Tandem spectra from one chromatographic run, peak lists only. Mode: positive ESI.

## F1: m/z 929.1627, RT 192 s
> 137.001 / 10.3
> 179.016 / 4.8
> 227.019 / 5.0
> 245.030 / 29.1
> 287.043 / 7.8
> 353.055 / 4.9
> 355.074 / 29.1
> 356.082 / 5.2
> 379.075 / 5.7
> 381.054 / 17.5
> 405.054 / 10.6
> 423.066 / 21.4
> 424.068 / 6.2
> 447.066 / 22.2
> 448.069 / 6.9
> 465.077 / 100.0
> 466.081 / 30.9
> 583.089 / 5.4

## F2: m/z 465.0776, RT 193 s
> 137.000 / 100.0
> 147.022 / 8.7
> 163.018 / 10.3
> 175.019 / 42.9
> 177.036 / 28.5
> 179.014 / 29.2
> 203.016 / 31.9
> 227.018 / 29.7
> 245.030 / 46.6
> 246.034 / 8.8
> 297.066 / 11.8
> 325.061 / 18.3
> 353.057 / 94.1
> 354.060 / 17.4
> 355.072 / 65.1
> 356.076 / 17.3
> 381.053 / 27.4
> 405.055 / 15.1

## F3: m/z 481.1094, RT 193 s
> 121.004 / 73.8
> 137.001 / 12.3
> 147.022 / 12.4
> 163.018 / 42.8
> 175.020 / 66.0
> 177.035 / 20.6
> 203.016 / 38.2
> 227.018 / 23.3
> 229.035 / 21.3
> 245.030 / 38.8
> 281.068 / 12.8
> 287.044 / 11.8
> 309.065 / 16.5
> 337.061 / 100.0
> 338.065 / 19.6
> 339.077 / 84.1
> 340.079 / 18.8
> 365.057 / 28.0

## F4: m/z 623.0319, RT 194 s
> 147.021 / 3.8
> 289.933 / 4.6
> 329.947 / 3.6
> 331.945 / 8.6
> 351.952 / 5.2
> 353.946 / 4.2
> 393.963 / 15.5
> 413.971 / 10.6
> 415.968 / 10.4
> 455.982 / 14.5
> 457.980 / 5.2
> 475.990 / 17.2
> 477.986 / 29.4
> 487.098 / 4.4
> 540.004 / 80.1
> 541.008 / 6.8
> 558.014 / 24.8
> 623.032 / 100.0

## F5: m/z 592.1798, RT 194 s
> 104.044 / 39.9
> 121.005 / 34.8
> 147.022 / 95.5
> 163.019 / 25.1
> 189.036 / 41.2
> 239.019 / 52.9
> 245.029 / 26.7
> 257.031 / 40.8
> 281.032 / 25.9
> 299.044 / 45.1
> 339.077 / 30.6
> 363.079 / 43.7
> 365.093 / 33.2
> 389.095 / 28.2
> 391.073 / 27.5
> 461.082 / 58.1
> 487.099 / 100.0
> 488.101 / 37.2

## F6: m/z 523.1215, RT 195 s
> 147.022 / 19.2
> 153.032 / 6.8
> 163.018 / 100.0
> 164.021 / 13.1
> 175.019 / 28.8
> 177.037 / 10.8
> 189.036 / 7.6
> 203.016 / 21.2
> 205.032 / 23.9
> 227.017 / 8.6
> 245.031 / 19.3
> 351.077 / 13.8
> 365.093 / 13.5
> 379.074 / 42.5
> 380.078 / 9.6
> 381.089 / 79.6
> 382.093 / 24.6
> 407.069 / 11.7

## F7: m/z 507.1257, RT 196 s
> 137.000 / 11.6
> 147.022 / 100.0
> 148.026 / 10.8
> 153.033 / 8.9
> 175.019 / 21.9
> 177.035 / 16.9
> 189.036 / 33.6
> 203.016 / 11.6
> 227.017 / 16.9
> 245.030 / 41.7
> 246.033 / 6.9
> 335.080 / 11.5
> 363.080 / 35.8
> 364.080 / 8.2
> 365.093 / 72.5
> 366.097 / 16.7
> 391.074 / 13.2
> 415.075 / 6.7

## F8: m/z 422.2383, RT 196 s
> 119.025 / 7.3
> 131.026 / 36.0
> 132.029 / 3.5
> 147.022 / 100.0
> 148.026 / 10.2
> 188.089 / 60.9
> 189.092 / 7.7
> 202.105 / 9.9
> 203.105 / 3.7
> 204.085 / 76.4
> 205.088 / 11.0
> 218.101 / 5.3
> 259.167 / 10.8
> 276.195 / 29.2
> 277.198 / 6.3
> 404.227 / 3.4
> 405.214 / 3.0
> 422.238 / 29.3

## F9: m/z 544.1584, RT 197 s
> 138.032 / 15.1
> 147.022 / 76.9
> 175.019 / 25.9
> 177.036 / 12.6
> 189.037 / 31.2
> 227.018 / 15.0
> 245.030 / 61.0
> 287.043 / 11.6
> 335.082 / 13.2
> 363.079 / 46.9
> 364.081 / 10.9
> 365.094 / 100.0
> 366.098 / 21.3
> 391.075 / 39.9
> 415.075 / 18.9
> 433.087 / 23.8
> 457.088 / 18.9
> 475.098 / 42.3

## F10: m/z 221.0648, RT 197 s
> 91.026 / 12.5
> 119.024 / 44.2
> 120.027 / 2.9
> 147.022 / 100.0
> 148.025 / 8.3

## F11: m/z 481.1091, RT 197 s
> 121.004 / 58.1
> 137.001 / 11.7
> 147.022 / 16.2
> 158.060 / 11.0
> 163.019 / 32.9
> 175.019 / 58.4
> 177.036 / 9.8
> 203.016 / 24.2
> 227.018 / 13.7
> 245.031 / 16.3
> 281.066 / 12.9
> 309.065 / 17.2
> 337.061 / 100.0
> 338.065 / 27.2
> 339.076 / 54.2
> 340.080 / 10.0
> 365.056 / 22.1
> 389.057 / 8.2

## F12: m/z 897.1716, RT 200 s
> 121.004 / 5.5
> 163.019 / 3.7
> 245.030 / 21.4
> 246.033 / 3.0
> 287.043 / 6.9
> 337.062 / 3.1
> 339.078 / 24.5
> 340.081 / 4.9
> 363.078 / 2.8
> 365.058 / 13.3
> 389.059 / 7.7
> 407.070 / 21.7
> 408.073 / 5.2
> 431.071 / 19.8
> 432.074 / 5.0
> 449.082 / 100.0
> 450.086 / 26.8
> 451.088 / 4.6

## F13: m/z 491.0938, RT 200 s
> 121.004 / 21.4
> 163.018 / 100.0
> 175.020 / 23.1
> 177.036 / 16.0
> 187.021 / 7.3
> 203.015 / 19.4
> 205.032 / 21.1
> 227.018 / 17.0
> 245.029 / 45.9
> 339.076 / 21.4
> 351.079 / 12.3
> 379.075 / 46.6
> 380.076 / 10.7
> 381.090 / 44.6
> 382.093 / 9.8
> 407.070 / 13.5
> 431.070 / 8.6
> 468.056 / 10.0

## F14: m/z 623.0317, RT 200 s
> 289.932 / 5.1
> 290.917 / 4.4
> 331.945 / 7.9
> 351.950 / 7.6
> 373.957 / 4.3
> 393.964 / 17.4
> 413.973 / 12.8
> 415.967 / 9.5
> 455.984 / 16.2
> 457.983 / 6.5
> 475.989 / 18.3
> 477.986 / 31.8
> 478.989 / 4.3
> 540.004 / 85.6
> 541.006 / 9.1
> 558.017 / 26.5
> 623.032 / 100.0

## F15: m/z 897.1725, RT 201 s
> 121.004 / 6.6
> 163.019 / 4.1
> 245.030 / 23.3
> 287.044 / 7.2
> 337.062 / 3.9
> 339.077 / 27.3
> 340.081 / 5.9
> 363.079 / 3.2
> 365.058 / 16.0
> 366.061 / 3.4
> 389.059 / 8.6
> 407.070 / 23.0
> 408.074 / 5.4
> 431.071 / 21.1
> 432.074 / 5.6
> 449.082 / 100.0
> 450.085 / 27.4
> 451.087 / 4.7

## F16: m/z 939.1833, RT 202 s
> 163.018 / 15.0
> 205.032 / 7.2
> 245.030 / 33.4
> 287.044 / 12.0
> 339.077 / 17.0
> 365.057 / 9.8
> 381.090 / 24.8
> 407.070 / 27.0
> 408.073 / 6.4
> 431.070 / 20.1
> 449.082 / 79.3
> 450.085 / 20.7
> 473.083 / 20.5
> 474.086 / 5.7
> 489.063 / 8.1
> 491.093 / 100.0
> 492.097 / 30.1
> 493.098 / 5.7

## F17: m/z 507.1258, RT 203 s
> 119.024 / 4.5
> 137.000 / 5.2
> 147.022 / 96.2
> 148.026 / 9.9
> 175.020 / 22.8
> 177.036 / 9.3
> 189.036 / 31.8
> 203.017 / 20.2
> 227.018 / 5.3
> 245.030 / 12.7
> 255.051 / 7.6
> 335.082 / 15.7
> 363.078 / 41.7
> 364.082 / 10.5
> 365.094 / 100.0
> 366.097 / 24.5
> 391.074 / 13.2
> 415.075 / 5.6

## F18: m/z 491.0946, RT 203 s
> 137.000 / 11.2
> 147.024 / 8.7
> 163.018 / 100.0
> 175.019 / 23.3
> 177.036 / 24.7
> 203.016 / 18.8
> 205.033 / 33.6
> 227.019 / 25.1
> 245.031 / 44.4
> 287.043 / 11.0
> 351.077 / 17.3
> 363.077 / 10.9
> 379.073 / 47.1
> 380.078 / 12.8
> 381.089 / 55.7
> 382.091 / 11.6
> 407.070 / 20.8
> 431.070 / 10.2

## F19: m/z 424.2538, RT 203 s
> 121.004 / 14.9
> 131.026 / 65.1
> 132.029 / 7.4
> 147.023 / 10.0
> 163.020 / 5.3
> 175.020 / 6.4
> 188.088 / 100.0
> 189.091 / 11.7
> 202.105 / 12.4
> 203.016 / 5.1
> 206.100 / 70.5
> 207.103 / 9.8
> 259.167 / 5.5
> 276.193 / 14.8
> 277.179 / 5.0
> 337.062 / 21.4
> 422.235 / 5.2
> 424.253 / 47.5

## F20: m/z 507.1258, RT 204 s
> 119.024 / 6.5
> 137.001 / 5.1
> 147.022 / 100.0
> 148.026 / 11.3
> 175.020 / 21.5
> 177.035 / 9.7
> 189.036 / 32.5
> 203.017 / 20.9
> 227.018 / 6.6
> 245.030 / 18.2
> 255.052 / 6.6
> 335.082 / 14.8
> 345.067 / 5.4
> 363.078 / 41.7
> 364.081 / 9.1
> 365.093 / 72.0
> 366.097 / 16.8
> 391.074 / 12.3

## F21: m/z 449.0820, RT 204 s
> 121.004 / 73.3
> 147.023 / 13.5
> 163.019 / 42.2
> 175.019 / 50.0
> 177.035 / 34.5
> 203.017 / 37.2
> 227.018 / 31.6
> 229.034 / 10.4
> 245.030 / 56.3
> 281.067 / 13.9
> 287.044 / 10.6
> 309.064 / 16.9
> 337.061 / 100.0
> 338.064 / 24.1
> 339.077 / 76.0
> 340.080 / 16.4
> 365.056 / 31.6
> 389.059 / 13.9

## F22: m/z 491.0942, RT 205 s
> 137.000 / 13.5
> 147.021 / 14.9
> 163.019 / 100.0
> 175.019 / 27.3
> 177.034 / 18.5
> 203.016 / 22.2
> 205.033 / 33.3
> 227.018 / 20.2
> 245.030 / 43.0
> 345.068 / 12.6
> 351.078 / 18.0
> 363.076 / 16.4
> 379.073 / 50.3
> 380.079 / 12.8
> 381.090 / 53.9
> 382.093 / 14.5
> 407.070 / 17.7
> 431.070 / 8.8

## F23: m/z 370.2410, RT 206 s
> 86.067 / 16.2
> 95.022 / 40.7
> 103.028 / 10.2
> 112.086 / 4.8
> 131.026 / 90.2
> 132.030 / 10.0
> 151.101 / 4.6
> 152.085 / 96.2
> 153.088 / 7.0
> 154.100 / 8.8
> 166.103 / 7.6
> 188.089 / 100.0
> 189.092 / 10.8
> 202.106 / 12.9
> 259.168 / 4.7
> 352.234 / 5.5
> 353.212 / 6.3
> 370.242 / 26.0

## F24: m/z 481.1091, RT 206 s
> 121.004 / 56.1
> 137.000 / 8.8
> 147.023 / 16.7
> 163.018 / 35.7
> 175.019 / 53.9
> 177.035 / 11.0
> 203.017 / 23.6
> 227.018 / 13.9
> 245.030 / 22.5
> 271.011 / 9.7
> 281.069 / 14.7
> 309.065 / 19.3
> 337.061 / 100.0
> 338.062 / 18.9
> 339.077 / 37.7
> 365.057 / 18.7
> 379.038 / 9.6
> 389.061 / 9.8

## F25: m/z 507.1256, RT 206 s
> 121.004 / 16.0
> 147.022 / 100.0
> 163.018 / 33.7
> 175.019 / 42.9
> 177.035 / 19.1
> 189.036 / 40.3
> 203.017 / 24.6
> 205.032 / 13.8
> 227.018 / 15.2
> 245.030 / 49.7
> 335.081 / 20.4
> 363.080 / 57.2
> 364.081 / 13.6
> 365.093 / 63.3
> 366.095 / 16.5
> 379.074 / 16.2
> 381.088 / 26.2
> 391.074 / 17.0

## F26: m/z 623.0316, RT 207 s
> 289.933 / 6.0
> 290.916 / 3.5
> 331.943 / 5.4
> 333.942 / 3.5
> 351.953 / 7.1
> 353.947 / 3.6
> 393.964 / 14.1
> 413.971 / 11.0
> 415.965 / 9.4
> 455.983 / 12.8
> 475.990 / 16.7
> 477.986 / 28.2
> 540.004 / 76.9
> 541.006 / 7.3
> 558.016 / 21.6
> 623.032 / 100.0

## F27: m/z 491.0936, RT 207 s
> 137.000 / 7.6
> 147.022 / 6.7
> 163.018 / 100.0
> 164.022 / 9.8
> 175.019 / 23.6
> 177.035 / 23.3
> 203.017 / 16.3
> 205.032 / 31.8
> 227.018 / 18.6
> 245.030 / 34.0
> 287.043 / 7.0
> 351.077 / 16.4
> 379.074 / 50.2
> 380.077 / 13.4
> 381.089 / 51.7
> 382.093 / 12.3
> 407.070 / 15.3
> 431.071 / 6.9

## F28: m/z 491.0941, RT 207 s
> 137.001 / 7.7
> 147.022 / 7.7
> 163.019 / 100.0
> 164.022 / 8.9
> 175.020 / 22.5
> 177.035 / 19.2
> 187.020 / 7.1
> 203.017 / 16.6
> 205.033 / 31.3
> 227.019 / 19.8
> 245.030 / 31.2
> 351.077 / 14.8
> 379.074 / 43.6
> 380.078 / 10.8
> 381.090 / 40.6
> 382.092 / 11.7
> 407.069 / 11.7
> 431.070 / 6.8

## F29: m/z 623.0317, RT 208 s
> 289.932 / 5.0
> 331.943 / 7.8
> 351.952 / 6.2
> 353.948 / 3.8
> 393.964 / 15.4
> 413.970 / 8.8
> 415.967 / 9.3
> 455.983 / 13.0
> 457.979 / 5.0
> 475.990 / 14.1
> 477.985 / 27.0
> 540.004 / 75.0
> 541.005 / 7.4
> 558.015 / 23.4
> 623.031 / 100.0

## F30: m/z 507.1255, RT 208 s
> 121.005 / 9.5
> 147.022 / 100.0
> 148.025 / 11.0
> 163.019 / 12.0
> 175.019 / 36.7
> 177.035 / 10.0
> 189.036 / 31.7
> 203.017 / 19.7
> 227.019 / 14.8
> 245.029 / 32.2
> 287.044 / 8.9
> 307.084 / 9.9
> 335.082 / 27.8
> 363.080 / 69.1
> 364.082 / 12.4
> 365.093 / 81.6
> 366.097 / 15.7
> 391.073 / 19.8

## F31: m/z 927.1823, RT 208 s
> 121.004 / 13.8
> 245.030 / 21.4
> 339.076 / 17.3
> 351.004 / 19.5
> 365.056 / 20.7
> 401.059 / 11.0
> 405.059 / 9.5
> 407.071 / 15.9
> 567.090 / 100.0
> 568.094 / 36.9
> 569.100 / 12.6
> 583.086 / 37.5
> 584.093 / 13.6
> 713.100 / 14.4
> 731.103 / 23.8
> 783.136 / 8.4
> 893.144 / 18.5
> 894.139 / 10.8

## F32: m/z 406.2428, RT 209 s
> 103.027 / 5.1
> 112.087 / 3.3
> 131.026 / 72.0
> 132.030 / 5.5
> 180.081 / 2.2
> 187.106 / 2.8
> 188.089 / 100.0
> 189.092 / 10.6
> 202.106 / 10.9
> 259.166 / 3.5
> 276.196 / 3.9
> 389.216 / 2.6
> 406.244 / 17.3

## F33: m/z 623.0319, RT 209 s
> 147.022 / 4.2
> 289.933 / 5.4
> 331.943 / 9.5
> 333.940 / 3.9
> 351.952 / 5.8
> 353.947 / 4.4
> 373.959 / 4.3
> 393.964 / 18.6
> 395.961 / 4.3
> 413.971 / 9.0
> 415.967 / 11.3
> 455.984 / 14.0
> 475.989 / 15.1
> 477.986 / 28.4
> 540.005 / 79.1
> 541.005 / 11.2
> 558.016 / 24.1
> 623.031 / 100.0

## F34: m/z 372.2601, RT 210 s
> 86.069 / 4.3
> 97.038 / 12.5
> 103.028 / 3.5
> 112.086 / 2.7
> 131.026 / 59.0
> 132.029 / 6.2
> 154.102 / 46.6
> 155.104 / 4.7
> 168.118 / 12.2
> 187.105 / 2.3
> 188.088 / 100.0
> 189.092 / 10.6
> 199.161 / 2.3
> 202.106 / 5.5
> 354.247 / 2.8
> 355.231 / 5.2
> 372.256 / 28.6

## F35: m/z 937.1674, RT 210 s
> 121.004 / 20.5
> 147.022 / 56.1
> 203.016 / 52.6
> 245.030 / 76.4
> 271.009 / 27.2
> 287.043 / 30.9
> 337.060 / 15.5
> 339.077 / 39.6
> 363.077 / 22.5
> 365.058 / 25.0
> 365.091 / 14.1
> 405.056 / 16.1
> 407.069 / 36.2
> 565.111 / 19.1
> 567.092 / 94.0
> 568.094 / 35.4
> 827.157 / 20.5
> 937.165 / 100.0

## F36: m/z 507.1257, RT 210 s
> 137.002 / 13.8
> 147.022 / 100.0
> 148.026 / 9.5
> 175.020 / 47.9
> 177.036 / 9.4
> 189.036 / 34.4
> 203.016 / 23.2
> 227.017 / 11.1
> 245.031 / 26.3
> 307.086 / 10.5
> 335.081 / 31.2
> 345.070 / 11.4
> 363.078 / 86.8
> 364.082 / 22.0
> 365.093 / 48.3
> 366.098 / 14.0
> 391.073 / 24.3
> 457.086 / 9.5

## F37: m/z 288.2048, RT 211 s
> 84.999 / 100.0
> 91.026 / 11.6
> 115.032 / 6.5
> 119.024 / 21.7
> 121.041 / 6.6
> 133.040 / 6.2
> 144.082 / 10.8
> 147.023 / 55.3
> 148.025 / 10.8
> 161.112 / 37.5
> 171.024 / 23.8
> 195.019 / 5.9
> 202.014 / 6.3
> 214.983 / 6.2
> 219.018 / 6.2
> 227.026 / 7.0
> 279.007 / 8.7
> 288.203 / 19.8

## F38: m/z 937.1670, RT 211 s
> 147.022 / 38.5
> 203.017 / 64.5
> 245.031 / 83.4
> 246.032 / 19.2
> 271.012 / 38.5
> 287.044 / 42.6
> 337.059 / 18.2
> 339.077 / 32.0
> 363.078 / 27.1
> 365.060 / 29.1
> 365.091 / 32.0
> 391.072 / 18.3
> 407.069 / 25.9
> 415.075 / 18.2
> 475.099 / 71.7
> 567.090 / 100.0
> 568.092 / 38.6
> 937.167 / 80.2

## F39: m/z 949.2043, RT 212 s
> 147.022 / 11.4
> 189.037 / 5.8
> 245.030 / 17.7
> 246.034 / 2.8
> 287.043 / 4.2
> 313.024 / 2.0
> 363.080 / 3.3
> 365.094 / 21.3
> 366.097 / 4.5
> 391.075 / 9.9
> 415.076 / 7.0
> 433.087 / 20.4
> 434.090 / 5.1
> 457.087 / 18.0
> 458.091 / 4.8
> 475.098 / 100.0
> 476.102 / 29.3
> 477.105 / 4.7

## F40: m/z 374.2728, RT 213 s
> 99.054 / 3.4
> 103.027 / 4.1
> 112.086 / 2.4
> 131.026 / 64.2
> 132.029 / 7.1
> 156.117 / 36.4
> 157.121 / 2.9
> 170.134 / 6.4
> 187.105 / 2.2
> 188.089 / 100.0
> 189.091 / 11.0
> 202.106 / 6.9
> 259.167 / 2.5
> 356.260 / 3.4
> 357.246 / 3.7
> 374.272 / 28.9

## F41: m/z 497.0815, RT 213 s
> 147.022 / 15.5
> 148.026 / 2.7
> 189.036 / 4.7
> 203.016 / 2.1
> 211.020 / 3.3
> 245.030 / 2.3
> 267.014 / 8.1
> 287.044 / 2.6
> 309.026 / 2.0
> 343.005 / 2.0
> 363.077 / 2.0
> 365.093 / 7.3
> 379.031 / 2.3
> 387.076 / 5.4
> 455.070 / 11.2
> 456.074 / 4.0
> 494.575 / 2.1
> 497.081 / 100.0

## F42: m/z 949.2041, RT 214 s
> 147.022 / 16.1
> 189.036 / 6.8
> 245.030 / 22.9
> 287.045 / 5.5
> 363.079 / 4.1
> 365.094 / 26.9
> 366.098 / 5.6
> 391.074 / 12.7
> 392.077 / 3.0
> 406.244 / 4.4
> 415.076 / 7.3
> 433.086 / 18.0
> 434.090 / 5.5
> 457.088 / 17.8
> 458.091 / 5.4
> 475.099 / 100.0
> 476.102 / 31.1
> 477.104 / 6.3

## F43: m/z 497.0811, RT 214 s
> 137.000 / 2.6
> 147.022 / 21.4
> 148.024 / 2.8
> 189.037 / 5.3
> 203.014 / 3.7
> 211.019 / 5.8
> 245.030 / 3.9
> 267.011 / 11.2
> 287.043 / 3.4
> 309.026 / 3.7
> 363.078 / 3.6
> 365.092 / 4.4
> 387.075 / 3.3
> 428.226 / 4.2
> 455.067 / 12.0
> 456.076 / 3.9
> 479.069 / 2.8
> 497.082 / 100.0

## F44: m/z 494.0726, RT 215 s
> 147.021 / 100.0
> 175.019 / 44.0
> 177.036 / 19.8
> 189.037 / 44.5
> 211.021 / 22.0
> 245.029 / 60.4
> 363.076 / 43.4
> 365.093 / 84.1
> 366.098 / 19.8
> 391.073 / 31.8
> 415.074 / 22.7
> 428.225 / 35.0
> 433.083 / 32.2
> 455.066 / 33.3
> 463.206 / 64.4
> 464.210 / 20.4
> 475.099 / 39.0
> 494.075 / 24.7

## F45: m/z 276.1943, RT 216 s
> 91.027 / 2.9
> 103.028 / 13.6
> 112.087 / 4.2
> 119.025 / 8.3
> 120.028 / 2.2
> 131.026 / 100.0
> 132.029 / 9.4
> 147.022 / 34.2
> 148.026 / 3.3
> 171.026 / 13.8
> 188.088 / 31.6
> 189.036 / 2.3
> 189.093 / 2.7
> 202.105 / 13.7
> 253.029 / 2.3
> 259.167 / 8.9
> 269.023 / 2.9
> 276.195 / 4.0

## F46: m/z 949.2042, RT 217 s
> 147.022 / 12.1
> 189.036 / 6.1
> 245.030 / 18.6
> 246.034 / 2.3
> 287.044 / 4.4
> 363.078 / 3.3
> 365.094 / 24.3
> 366.097 / 5.4
> 391.075 / 12.0
> 392.077 / 2.7
> 415.075 / 5.8
> 433.087 / 15.4
> 434.090 / 4.3
> 457.087 / 14.5
> 458.091 / 4.2
> 475.098 / 100.0
> 476.102 / 29.2
> 477.105 / 5.4

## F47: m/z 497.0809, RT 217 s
> 147.022 / 17.8
> 148.027 / 1.9
> 189.036 / 6.8
> 203.017 / 2.9
> 211.019 / 5.8
> 245.031 / 2.5
> 267.013 / 7.2
> 287.042 / 2.0
> 309.026 / 2.9
> 363.077 / 2.9
> 365.092 / 6.0
> 379.033 / 2.6
> 387.077 / 7.2
> 455.069 / 11.7
> 456.073 / 3.8
> 487.070 / 2.2
> 494.576 / 1.9
> 497.081 / 100.0

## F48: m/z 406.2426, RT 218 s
> 103.028 / 5.3
> 131.026 / 71.9
> 132.029 / 7.6
> 187.104 / 4.0
> 188.089 / 100.0
> 189.092 / 14.0
> 202.105 / 10.4
> 259.168 / 2.8
> 276.194 / 2.4
> 388.231 / 2.2
> 389.216 / 3.3
> 406.242 / 20.6

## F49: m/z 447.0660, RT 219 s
> 121.003 / 8.6
> 163.018 / 2.7
> 175.017 / 2.6
> 200.111 / 2.6
> 203.016 / 2.7
> 307.049 / 9.1
> 317.032 / 3.9
> 335.046 / 4.8
> 337.062 / 12.2
> 339.079 / 2.9
> 345.029 / 2.5
> 363.042 / 41.0
> 364.045 / 11.9
> 365.055 / 3.0
> 381.054 / 100.0
> 382.056 / 25.0
> 383.058 / 2.8
> 405.053 / 5.1

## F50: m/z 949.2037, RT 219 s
> 121.003 / 12.6
> 147.022 / 44.7
> 175.020 / 17.3
> 245.031 / 41.2
> 339.078 / 13.7
> 363.076 / 12.5
> 365.058 / 13.4
> 365.093 / 45.2
> 391.075 / 29.4
> 405.054 / 12.5
> 433.089 / 26.9
> 457.088 / 16.8
> 475.099 / 94.8
> 476.102 / 27.1
> 567.088 / 20.1
> 593.109 / 100.0
> 594.109 / 23.5
> 921.172 / 14.7

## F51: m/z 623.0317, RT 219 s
> 289.930 / 5.3
> 331.944 / 7.8
> 351.950 / 6.4
> 393.964 / 17.2
> 413.969 / 9.3
> 415.967 / 12.0
> 455.982 / 15.1
> 457.977 / 5.3
> 475.991 / 17.3
> 477.984 / 28.7
> 540.003 / 80.3
> 541.007 / 8.7
> 558.015 / 26.4
> 623.031 / 100.0

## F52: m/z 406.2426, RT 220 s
> 103.028 / 5.3
> 131.026 / 66.8
> 132.029 / 6.9
> 187.105 / 3.5
> 188.088 / 100.0
> 189.092 / 12.7
> 202.105 / 11.3
> 259.167 / 2.9
> 276.195 / 2.4
> 388.232 / 2.5
> 389.218 / 3.1
> 406.242 / 21.5

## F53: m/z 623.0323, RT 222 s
> 289.931 / 4.7
> 331.944 / 9.9
> 351.951 / 7.6
> 353.947 / 4.2
> 393.963 / 18.7
> 413.968 / 10.1
> 415.966 / 12.6
> 455.982 / 13.7
> 457.982 / 4.5
> 475.989 / 15.8
> 477.986 / 33.2
> 540.004 / 88.9
> 541.005 / 9.9
> 558.014 / 26.4
> 559.018 / 4.6
> 623.031 / 100.0

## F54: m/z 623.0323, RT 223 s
> 289.931 / 3.8
> 331.944 / 9.3
> 351.950 / 5.6
> 393.964 / 15.9
> 413.972 / 11.4
> 415.967 / 8.8
> 455.984 / 14.0
> 457.978 / 4.8
> 475.990 / 13.8
> 477.985 / 25.9
> 540.004 / 80.1
> 541.008 / 9.5
> 558.015 / 24.5
> 623.032 / 100.0

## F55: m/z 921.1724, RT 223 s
> 121.005 / 3.4
> 147.023 / 2.9
> 245.030 / 6.2
> 329.056 / 3.7
> 337.061 / 2.3
> 339.078 / 4.0
> 355.072 / 2.1
> 363.073 / 3.4
> 365.056 / 3.5
> 391.071 / 4.0
> 405.054 / 3.9
> 407.071 / 2.3
> 567.091 / 48.5
> 568.095 / 12.3
> 569.098 / 3.4
> 593.107 / 100.0
> 594.111 / 37.5
> 595.115 / 8.9

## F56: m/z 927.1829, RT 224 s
> 121.005 / 12.8
> 245.030 / 11.0
> 261.063 / 6.0
> 337.060 / 9.9
> 339.078 / 17.1
> 365.060 / 14.1
> 405.054 / 19.7
> 407.069 / 19.8
> 443.073 / 6.4
> 471.067 / 7.0
> 497.047 / 7.3
> 557.110 / 5.6
> 567.091 / 100.0
> 568.096 / 35.5
> 569.098 / 8.8
> 593.108 / 11.8
> 594.113 / 10.2
> 595.114 / 12.6

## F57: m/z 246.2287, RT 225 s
> 70.034 / 7.7
> 88.048 / 16.2
> 102.067 / 3.9
> 106.060 / 7.2
> 115.029 / 1.1
> 121.081 / 1.6
> 127.001 / 1.2
> 130.977 / 1.7
> 138.963 / 1.5
> 143.981 / 1.2
> 155.067 / 1.2
> 184.186 / 2.9
> 188.970 / 1.6
> 199.029 / 1.3
> 202.199 / 3.9
> 228.218 / 23.4
> 229.220 / 4.4
> 246.228 / 100.0

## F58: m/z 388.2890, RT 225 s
> 103.027 / 3.4
> 112.086 / 3.8
> 113.071 / 3.6
> 129.114 / 2.7
> 131.026 / 62.3
> 132.030 / 6.5
> 147.022 / 4.5
> 170.134 / 43.8
> 171.136 / 6.7
> 184.151 / 9.8
> 188.089 / 100.0
> 189.094 / 10.3
> 202.106 / 5.9
> 241.211 / 3.4
> 258.240 / 3.9
> 259.166 / 3.0
> 371.264 / 4.6
> 388.288 / 27.8

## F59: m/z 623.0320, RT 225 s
> 289.931 / 4.5
> 331.944 / 7.9
> 351.951 / 6.7
> 393.963 / 16.3
> 413.970 / 12.8
> 415.966 / 11.9
> 455.985 / 15.1
> 457.980 / 4.3
> 475.991 / 13.9
> 477.986 / 29.0
> 540.004 / 84.8
> 541.007 / 9.7
> 558.015 / 24.2
> 559.018 / 3.7
> 623.031 / 100.0

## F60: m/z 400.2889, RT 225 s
> 98.033 / 4.0
> 103.028 / 3.6
> 112.087 / 2.5
> 125.072 / 2.3
> 131.026 / 50.8
> 132.029 / 5.9
> 154.101 / 2.5
> 182.135 / 46.0
> 183.138 / 5.7
> 188.089 / 100.0
> 189.092 / 12.3
> 196.152 / 9.1
> 202.105 / 6.2
> 259.167 / 2.7
> 270.240 / 2.4
> 382.278 / 3.7
> 383.262 / 5.2
> 400.289 / 42.4

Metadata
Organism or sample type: Pholiota flammans
Acquired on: impact HD
Sample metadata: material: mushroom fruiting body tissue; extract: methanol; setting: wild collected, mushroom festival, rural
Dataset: Mount Pisgah Mushrooms 2019 Samples
